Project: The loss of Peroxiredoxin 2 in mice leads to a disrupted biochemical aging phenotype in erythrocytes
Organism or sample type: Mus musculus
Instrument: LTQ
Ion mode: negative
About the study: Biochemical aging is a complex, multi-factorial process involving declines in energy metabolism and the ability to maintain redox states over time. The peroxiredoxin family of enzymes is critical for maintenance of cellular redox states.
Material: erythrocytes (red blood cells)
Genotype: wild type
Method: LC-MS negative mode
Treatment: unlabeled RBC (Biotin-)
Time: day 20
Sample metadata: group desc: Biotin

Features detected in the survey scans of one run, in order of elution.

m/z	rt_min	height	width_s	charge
351.0	1.53	9.1e2	6	-
267.2	1.54	5.8e3	2	1
378.2	1.54	5.2e3	2	1
364.2	1.54	1.7e3	7	1
303.1	1.54	1.0e3	5	-
204.1	1.54	9.6e2	14	-
363.2	1.54	4.1e3	2	-
237.2	1.54	1.9e3	2	-
208.2	1.54	1.3e3	4	-
259.1	1.56	5.1e3	2	1
355.1	1.56	1.3e3	2	-
240.1	1.56	1.2e3	3	-
808.2	1.57	1.1e3	1	1
258.5	1.57	1.1e3	3	-
247.0	1.57	9.8e2	14	-
206.2	1.57	9.1e2	16	-
353.2	1.57	1.9e3	1	1
216.1	1.58	1.1e3	4	-
328.3	1.59	1.1e3	6	-
280.6	1.60	9.8e2	11	-
282.5	1.61	1.4e3	5	-
234.5	1.61	9.1e2	3	-
410.0	1.64	1.9e3	4	1
204.4	1.64	1.6e3	4	-
412.1	1.64	1.4e3	2	-
420.1	1.64	1.7e3	3	1
250.5	1.64	1.3e3	4	-
528.9	1.65	1.4e3	3	-
246.7	1.65	1.3e3	3	-
260.5	1.65	9.3e2	2	-
156.5	1.66	2.4e3	5	-
529.7	1.66	9.2e2	2	-
236.1	1.67	2.4e3	2	-
237.1	1.67	9.4e2	4	-
266.8	1.67	1.6e3	5	-
662.0	1.67	1.4e3	4	1
228.2	1.68	3.5e3	4	-
380.9	1.68	1.8e3	2	1
398.2	1.68	1.7e3	4	1
458.2	1.68	9.9e2	3	-
226.1	1.70	1.2e3	5	-
251.2	1.70	3.5e3	2	-
238.4	1.71	9.1e2	4	-
383.2	1.72	3.1e3	2	1
443.1	1.72	2.0e3	2	1
328.7	1.72	1.3e3	10	-
300.0	1.72	1.0e3	5	-
301.1	1.73	1.4e3	3	-
160.3	1.74	2.3e3	6	-
513.1	1.74	1.7e3	1	1
252.2	1.74	1.2e3	3	-
421.1	1.75	1.5e3	2	-
316.6	1.76	1.6e3	9	-
244.3	1.76	1.5e3	6	-
397.2	1.77	2.3e3	3	1
156.2	1.77	1.6e3	12	-
198.2	1.77	1.4e3	12	-
363.9	1.77	1.0e3	5	-
258.4	1.77	1.1e3	6	-
328.3	1.77	1.0e3	4	-
291.9	1.77	9.2e2	2	-
274.5	1.78	1.2e3	5	-
329.3	1.78	1.0e3	4	-
518.9	1.80	1.1e3	3	-
434.2	1.81	3.6e3	2	-
457.1	1.81	1.1e3	3	-
497.9	1.82	1.4e3	3	1
246.8	1.84	1.2e3	9	-
265.1	1.84	1.1e3	6	-
341.2	1.84	2.3e3	2	1
128.2	1.84	1.2e3	11	-
193.1	1.85	4.0e3	2	-
267.0	1.85	1.3e3	11	-
334.5	1.85	9.9e2	2	-
350.4	1.85	9.5e2	4	-
268.5	1.85	9.1e2	3	-
312.4	1.86	1.0e3	5	-
240.1	1.88	1.2e4	2	-
188.1	1.88	2.0e3	3	-
272.1	1.88	1.8e3	3	-
383.2	1.88	1.2e3	2	-
218.0	1.89	9.0e3	2	-
232.2	1.89	2.7e3	2	-
239.0	1.89	2.0e3	3	-
562.2	1.89	1.6e3	2	1
366.1	1.89	1.1e3	3	-
715.1	1.89	1.0e3	3	-
233.2	1.90	6.0e3	2	-
170.3	1.90	5.2e3	2	-
367.3	1.90	4.8e3	2	1
344.3	1.90	4.5e3	4	-
208.1	1.90	2.1e3	2	-
359.2	1.90	1.7e3	2	-
268.0	1.90	1.6e3	3	-
206.4	1.90	1.1e3	3	-
256.2	1.90	4.2e3	6	-
270.2	1.90	1.5e3	3	-
450.9	1.90	1.2e3	3	1
339.5	1.91	1.2e3	1	-
363.0	1.92	1.4e3	5	-
518.9	1.93	2.1e3	2	1
264.2	1.93	1.4e3	2	-
478.9	1.93	1.3e3	2	-
278.2	1.93	1.1e3	14	-
392.1	1.93	1.9e3	1	-
377.2	1.93	1.8e3	3	-
295.2	1.94	5.5e3	2	1
223.0	1.95	2.5e3	5	-
221.1	1.95	1.8e3	3	-
443.0	1.95	1.8e3	5	-
441.3	1.95	1.4e3	2	-
246.3	1.96	2.1e3	9	-
251.0	1.96	1.3e3	13	-
758.1	1.96	1.2e3	2	-
328.5	1.96	1.0e3	10	-
351.0	1.96	1.0e3	3	-
202.2	1.97	1.0e3	5	-
266.1	1.97	1.0e3	5	-
528.9	1.97	1.4e3	3	1
314.9	1.97	9.2e2	9	-
178.1	1.98	7.8e3	2	-
237.0	1.98	9.8e2	8	-
246.6	2.00	1.5e3	7	-
260.9	2.00	9.7e2	3	-
216.4	2.00	1.1e3	4	-
301.1	2.01	1.2e3	3	-
312.9	2.02	1.1e3	6	-
228.9	2.03	3.9e3	12	-
328.3	2.03	1.1e3	5	-
330.8	2.03	9.5e2	4	-
160.3	2.03	2.0e3	6	-
244.8	2.04	2.3e3	13	-
444.1	2.04	1.8e3	5	-
350.3	2.04	1.0e3	4	-
156.2	2.05	1.3e3	12	-
350.8	2.05	9.1e2	5	-
231.0	2.07	1.7e3	10	-
443.0	2.07	6.5e3	3	-
299.2	2.07	1.2e3	8	-
138.1	2.08	5.3e3	3	-
427.1	2.08	1.6e3	2	1
465.1	2.08	1.4e3	4	-
312.5	2.08	1.1e3	6	-
470.9	2.09	1.1e3	3	-
144.3	2.10	2.9e3	8	-
334.6	2.10	1.0e3	4	-
282.4	2.11	1.9e3	8	-
758.1	2.11	1.7e3	2	1
485.2	2.12	9.4e2	3	-
486.1	2.13	9.5e2	2	-
330.6	2.13	1.4e3	7	-
246.9	2.13	1.3e3	2	-
204.2	2.13	1.1e3	4	-
439.3	2.14	7.4e3	4	1
222.1	2.14	2.7e3	6	-
242.3	2.14	1.4e3	4	-
670.3	2.14	1.2e3	1	-
305.3	2.14	1.2e3	4	-
274.4	2.14	9.6e2	4	-
623.9	2.15	4.5e3	3	-
938.8	2.15	4.1e3	2	-
120.4	2.15	3.6e3	5	-
268.5	2.15	3.4e3	3	-
455.1	2.15	1.7e3	2	-
192.0	2.15	1.4e3	6	-
622.3	2.15	9.9e2	3	-
332.7	2.15	9.4e2	5	-
269.3	2.16	1.1e4	3	1
253.2	2.16	1.1e4	2	-
292.0	2.16	5.8e3	3	1
206.3	2.16	4.5e3	4	-
241.2	2.16	3.7e3	10	-
244.2	2.16	1.9e3	2	-
226.1	2.16	1.9e3	5	-
834.2	2.16	1.8e3	2	-
937.9	2.16	1.5e3	2	-
267.3	2.16	1.5e3	4	-
623.2	2.16	1.4e3	3	-
291.2	2.16	1.2e3	5	-
652.2	2.16	1.2e3	3	-
363.3	2.16	1.0e3	5	-
392.1	2.16	1.0e3	3	-
801.6	2.16	9.8e2	2	-
216.2	2.16	9.8e2	6	-
307.2	2.16	9.7e2	4	-
339.2	2.17	5.8e3	2	1
647.3	2.17	2.0e3	5	1
252.3	2.17	1.3e3	4	-
461.3	2.17	9.4e2	3	-
438.3	2.17	1.6e3	2	-
427.2	2.17	1.3e3	2	-
306.1	2.17	9.6e2	9	-
205.2	2.19	1.3e3	4	-
244.5	2.19	1.4e3	3	-
313.9	2.20	1.0e3	3	-
251.1	2.22	1.4e3	6	-
218.2	2.22	1.0e3	5	-
417.3	2.23	3.2e3	2	-
381.1	2.23	1.7e3	3	-
316.5	2.23	1.2e3	6	-
250.3	2.23	1.8e3	12	-
192.1	2.24	2.1e3	3	-
160.2	2.24	1.6e3	11	-
144.4	2.25	3.3e3	5	-
785.2	2.25	9.2e2	1	-
191.1	2.26	3.3e3	2	-
264.2	2.28	1.0e3	6	-
373.1	2.28	9.9e2	4	-
156.4	2.29	1.7e3	7	-
266.5	2.29	1.2e3	7	-
417.3	2.30	1.7e3	5	-
312.8	2.30	1.1e3	3	-
417.0	2.31	2.3e3	4	-
328.0	2.31	9.1e2	4	-
558.1	2.32	1.4e3	2	1
326.3	2.33	9.3e2	5	-
391.1	2.34	2.6e3	3	1
421.1	2.36	9.4e2	3	1
383.2	2.36	6.0e3	2	1
333.9	2.38	1.1e3	5	-
328.9	2.39	1.3e3	19	-
252.3	2.39	9.7e2	15	-
332.7	2.39	9.2e2	3	-
244.3	2.39	1.2e3	6	-
120.4	2.41	3.2e3	6	-
312.4	2.41	1.3e3	8	-
295.2	2.41	1.1e3	5	-
235.1	2.41	9.9e2	5	-
274.5	2.43	9.4e2	3	-
204.4	2.43	1.5e3	3	-
210.1	2.44	1.7e3	3	-
275.0	2.44	9.1e2	14	-
206.1	2.45	3.2e3	2	-
238.2	2.45	2.7e3	2	-
202.2	2.45	1.3e3	5	-
356.7	2.46	1.3e3	13	-
558.9	2.46	3.9e3	3	1
279.3	2.46	2.8e3	5	-
244.9	2.46	1.9e3	16	-
581.0	2.46	1.0e3	4	1
417.3	2.47	3.2e3	2	1
560.9	2.47	1.5e3	2	-
416.2	2.47	1.3e3	4	-
280.3	2.48	1.1e3	4	-
160.3	2.49	1.8e3	13	-
358.2	2.49	1.8e3	2	-
330.6	2.49	1.2e3	14	-
328.3	2.49	1.1e3	7	-
272.2	2.49	2.9e3	2	-
242.3	2.49	1.3e3	2	-
244.2	2.49	1.0e3	4	-
126.2	2.50	1.1e4	2	-
246.2	2.50	1.9e3	11	-
488.2	2.50	9.6e2	5	-
120.4	2.51	2.8e3	5	-
266.7	2.51	1.6e3	12	-
236.7	2.51	1.5e3	3	-
264.2	2.51	1.2e3	8	-
362.9	2.52	9.5e2	2	-
258.5	2.53	1.0e3	3	-
338.5	2.53	1.0e3	3	-
427.2	2.53	7.6e3	2	1
216.1	2.53	1.1e3	6	-
148.2	2.54	4.0e3	3	-
440.6	2.56	1.0e3	11	-
222.2	2.56	9.3e2	8	-
312.6	2.57	1.9e3	10	-
373.3	2.57	1.1e3	9	-
350.6	2.57	1.0e3	15	-
250.8	2.59	2.9e3	21	1
204.0	2.59	1.1e3	6	-
310.8	2.59	1.1e3	3	-
326.9	2.59	1.1e3	7	-
312.9	2.59	1.1e3	3	-
436.8	2.59	9.3e2	3	-
357.0	2.60	3.4e3	3	1
250.2	2.60	1.4e3	2	-
356.5	2.62	1.4e3	5	-
440.1	2.62	1.2e3	3	1
170.2	2.63	1.9e3	8	-
240.1	2.63	1.4e3	3	-
299.3	2.63	1.2e3	2	-
120.4	2.64	3.2e3	5	-
389.2	2.64	2.7e3	3	1
312.4	2.64	1.7e3	2	-
202.4	2.65	1.1e3	2	-
350.7	2.65	1.1e3	18	-
216.5	2.65	1.0e3	2	-
456.4	2.65	9.4e2	6	1
144.3	2.66	3.4e3	5	-
194.2	2.66	2.1e3	4	-
286.7	2.67	3.3e3	4	1
225.2	2.67	2.4e3	3	-
316.5	2.67	1.6e3	15	-
267.1	2.67	1.6e3	12	-
226.2	2.67	1.2e3	9	-
501.7	2.67	9.9e2	4	-
287.0	2.68	2.6e3	4	-
471.2	2.69	5.5e3	3	1
417.2	2.70	1.6e3	4	-
440.4	2.70	1.2e3	12	-
333.5	2.71	1.2e3	9	-
280.4	2.71	9.5e2	9	-
187.1	2.72	4.3e3	3	-
328.6	2.72	1.9e3	13	-
237.1	2.73	1.6e3	5	-
296.5	2.73	9.2e2	3	-
367.0	2.73	2.2e3	3	1
360.0	2.74	2.7e3	4	-
361.1	2.74	1.3e3	4	-
334.5	2.75	2.2e3	14	-
362.0	2.75	1.3e3	6	-
204.2	2.75	1.2e3	3	-
238.1	2.76	3.8e3	2	-
374.5	2.76	9.4e2	3	-
203.0	2.76	3.8e3	4	-
460.2	2.76	2.2e3	2	-
285.3	2.77	9.2e2	8	-
228.9	2.78	7.3e3	34	-
177.1	2.79	3.6e3	5	-
312.4	2.79	1.8e3	6	-
461.2	2.79	1.2e3	5	-
418.3	2.79	1.1e3	18	-
226.2	2.79	9.3e2	6	-
418.5	2.79	1.7e3	4	-
191.2	2.80	3.1e3	3	-
120.4	2.80	2.9e3	18	-
222.2	2.80	1.3e3	21	-
216.6	2.80	1.0e3	3	-
515.3	2.82	5.5e3	2	1
413.2	2.82	3.9e3	2	-
414.3	2.82	1.8e3	2	1
372.6	2.82	1.2e3	8	-
236.8	2.82	1.2e3	4	-
558.8	2.83	1.6e3	2	-
273.0	2.83	1.2e3	5	-
400.6	2.83	9.6e2	6	-
242.4	2.84	1.4e3	2	-
311.4	2.84	1.1e3	4	-
412.2	2.84	9.5e2	2	-
194.3	2.85	1.2e3	5	-
374.3	2.85	1.0e3	2	1
329.1	2.86	9.7e2	4	-
330.4	2.86	1.2e3	7	-
272.2	2.88	1.3e3	4	-
365.3	2.88	1.2e3	7	-
220.4	2.88	1.1e3	1	-
243.3	2.88	5.2e3	4	-
270.1	2.88	4.5e3	3	-
209.1	2.88	3.8e3	2	-
284.4	2.88	2.7e3	3	-
643.9	2.88	1.8e3	4	1
217.0	2.88	1.8e3	15	-
435.2	2.88	1.7e3	4	-
267.1	2.88	1.6e3	23	-
423.1	2.88	1.6e3	2	-
385.0	2.88	1.5e3	4	1
468.7	2.88	1.3e3	3	-
333.8	2.88	1.2e3	4	-
250.0	2.88	1.1e3	2	-
421.1	2.89	1.0e4	3	-
281.9	2.89	1.0e4	3	-
236.1	2.89	9.6e3	2	1
215.4	2.89	5.5e3	1	-
223.1	2.89	4.9e3	2	-
257.3	2.89	2.4e3	3	-
216.2	2.89	2.3e3	2	-
329.6	2.89	1.7e3	4	-
218.1	2.89	1.5e3	6	-
206.2	2.89	1.4e3	6	-
387.1	2.89	1.4e3	4	1
210.3	2.89	1.4e3	3	-
440.1	2.89	1.3e3	4	-
295.3	2.89	1.2e3	6	-
618.4	2.89	1.2e3	4	-
458.3	2.89	1.2e3	3	-
289.1	2.89	1.1e3	4	-
302.0	2.89	1.1e3	3	-
539.9	2.89	1.0e3	4	-
264.2	2.89	9.9e2	10	-
819.1	2.89	9.3e2	3	-
419.1	2.90	1.2e4	4	1
396.2	2.90	1.2e4	3	-
284.0	2.90	5.8e3	2	-
214.3	2.90	4.3e3	4	-
257.9	2.90	4.3e3	2	-
296.0	2.90	3.8e3	2	-
641.9	2.90	3.7e3	4	1
364.2	2.90	2.9e3	3	-
333.5	2.90	2.2e3	5	-
328.3	2.90	1.8e3	3	-
494.8	2.90	1.7e3	2	-
315.0	2.90	1.6e3	3	-
620.3	2.90	1.3e3	2	-
300.3	2.90	1.3e3	9	-
100.3	2.91	2.6e3	5	-
285.2	2.91	2.4e3	3	-
233.1	2.91	1.7e3	5	-
194.2	2.91	1.6e3	12	-
251.2	2.91	1.1e3	2	-
